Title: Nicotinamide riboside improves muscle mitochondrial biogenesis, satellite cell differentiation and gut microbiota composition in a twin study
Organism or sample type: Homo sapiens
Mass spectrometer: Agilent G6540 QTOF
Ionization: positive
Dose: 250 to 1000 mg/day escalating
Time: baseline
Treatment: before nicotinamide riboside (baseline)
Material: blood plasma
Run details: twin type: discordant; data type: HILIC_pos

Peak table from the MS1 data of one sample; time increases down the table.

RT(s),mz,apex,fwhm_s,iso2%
222,363.307,5.7e2,4,-
222,199.127,5.5e2,10,-
222,283.177,5.3e2,5,-
222,114.091,4.4e2,4,-
223,308.295,1.5e3,32,-
223,131.118,1.5e3,6,-
223,615.487,6.7e2,49,-
223,428.384,5.2e2,15,-
223,150.127,5.1e2,12,-
223,142.097,4.9e2,7,-
223,209.164,4.8e2,9,-
223,196.145,4.2e2,7,-
224,439.382,1.4e3,43,-
224,707.491,7.5e2,18,-
224,122.054,5.6e2,22,-
224,289.293,5.6e2,15,-
224,262.253,5.3e2,17,-
224,512.416,2.0e3,68,-
224,226.180,8.2e2,11,-
224,257.222,5.9e2,16,-
224,452.607,4.2e2,10,-
225,527.435,1.3e3,48,-
225,312.326,8.8e2,29,-
225,239.149,7.0e2,9,-
225,147.048,8.2e2,5,-
225,156.113,7.0e2,5,-
225,153.138,5.5e2,9,-
225,210.161,4.3e2,5,-
226,658.510,9.1e2,49,-
226,202.919,7.0e2,4,-
226,170.854,5.3e2,23,-
226,629.499,3.9e2,6,-
227,333.299,6.9e2,19,-
227,538.535,3.8e2,9,-
227,227.173,1.6e3,10,-
227,164.074,1.3e3,6,-
227,384.347,1.1e3,21,-
227,584.473,1.0e3,45,-
227,199.131,8.8e2,12,-
227,381.342,5.9e2,20,-
227,454.373,5.0e2,18,-
227,224.129,5.0e2,14,-
227,392.288,3.9e2,5,-
228,172.097,6.0e2,6,-
228,708.497,5.4e2,27,-
228,402.100,4.1e2,4,-
228,243.288,1.1e3,9,-
228,311.314,9.5e2,6,-
228,195.185,5.9e2,19,-
229,469.393,1.0e3,42,-
229,285.298,8.9e2,17,-
229,396.359,6.3e2,13,-
229,703.543,4.3e2,8,-
229,290.285,4.2e2,7,-
230,571.460,8.7e2,50,-
230,186.830,7.4e2,2,-
230,81.988,5.9e2,19,-
230,199.181,4.2e2,13,-
231,284.295,2.3e3,45,-
231,336.310,8.7e2,9,-
232,175.108,1.1e3,10,-
232,166.084,1.0e3,8,-
232,497.424,8.8e2,31,-
232,230.186,5.0e2,6,-
232,746.563,4.4e2,6,-
233,702.534,6.1e2,16,-
233,188.139,1.5e3,7,-
233,351.330,6.6e2,29,-
233,356.076,4.9e2,5,-
233,484.401,4.7e2,7,-
233,659.513,4.1e2,21,-
234,452.394,2.1e3,70,-
234,128.069,8.4e2,4,-
234,96.922,8.2e2,13,-
235,570.458,2.2e3,56,-
235,316.320,7.2e2,13,-
235,391.345,6.5e2,7,-
235,710.206,4.2e2,19,-
235,364.341,1.5e3,48,-
235,239.149,8.7e2,3,-
235,237.232,6.8e2,24,-
235,585.475,5.3e2,31,-
236,200.129,6.1e2,8,-
236,262.254,6.0e2,7,-
236,542.432,4.1e2,7,-
236,380.337,1.7e3,57,-
236,339.345,1.2e3,9,-
236,141.065,8.5e2,6,-
236,402.095,4.7e2,7,-
236,313.331,4.5e2,5,-
236,122.080,4.0e2,6,-
237,468.389,2.2e3,57,-
237,556.442,1.8e3,38,-
237,114.055,7.7e2,8,-
237,282.280,6.0e2,10,-
237,541.450,5.9e2,49,-
238,228.196,2.3e3,32,-
238,663.454,1.8e3,31,18
238,600.468,1.1e3,45,-
238,203.064,8.0e2,3,-
